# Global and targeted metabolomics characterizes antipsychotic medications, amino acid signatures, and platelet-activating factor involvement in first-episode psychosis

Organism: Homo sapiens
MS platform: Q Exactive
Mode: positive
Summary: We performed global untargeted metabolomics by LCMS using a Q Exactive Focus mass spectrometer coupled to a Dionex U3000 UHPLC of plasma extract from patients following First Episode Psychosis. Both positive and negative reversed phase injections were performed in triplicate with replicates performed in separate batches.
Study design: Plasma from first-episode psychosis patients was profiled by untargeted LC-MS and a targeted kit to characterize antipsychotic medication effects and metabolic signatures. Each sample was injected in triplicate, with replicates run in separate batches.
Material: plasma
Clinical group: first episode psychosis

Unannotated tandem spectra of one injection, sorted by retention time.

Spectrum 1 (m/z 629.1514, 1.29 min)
62.9820;61
315.0802;144
337.0619;999
338.0646;83
629.1511;153

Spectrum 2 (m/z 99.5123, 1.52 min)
55.9348;194
56.9651;999
57.9351;378
72.9374;176

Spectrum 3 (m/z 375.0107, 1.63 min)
56.9651;999
243.0038;171
261.0145;201
375.0109;142

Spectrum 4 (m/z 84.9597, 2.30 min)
56.9651;999
71.9521;103
84.9597;210

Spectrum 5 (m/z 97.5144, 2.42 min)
55.9347;726
56.9426;44
56.9651;999
72.9372;661
90.9477;225

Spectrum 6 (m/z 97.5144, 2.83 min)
55.9348;811
56.9427;45
56.9651;999
72.9372;649
90.9477;236

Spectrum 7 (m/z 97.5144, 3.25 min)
55.9347;777
56.9425;46
56.9651;999
72.9371;541
90.9479;268

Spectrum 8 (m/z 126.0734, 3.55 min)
56.9652;999
71.9520;95
84.9598;747
93.0367;123
102.9703;248
120.9808;100

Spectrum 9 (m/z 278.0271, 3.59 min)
55.9347;64
56.9652;999
57.0701;52
65.0485;61
73.9915;66
231.9958;394
236.0725;303
250.0058;432

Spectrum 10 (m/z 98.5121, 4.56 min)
55.9347;543
56.9652;999
57.9350;87
59.8958;53
72.9371;328
90.9476;81
94.8618;69

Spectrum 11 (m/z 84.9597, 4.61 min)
56.9651;999
71.9519;101
84.9599;188

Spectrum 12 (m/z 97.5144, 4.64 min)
55.9347;368
56.9651;999
72.9371;289
90.9476;116
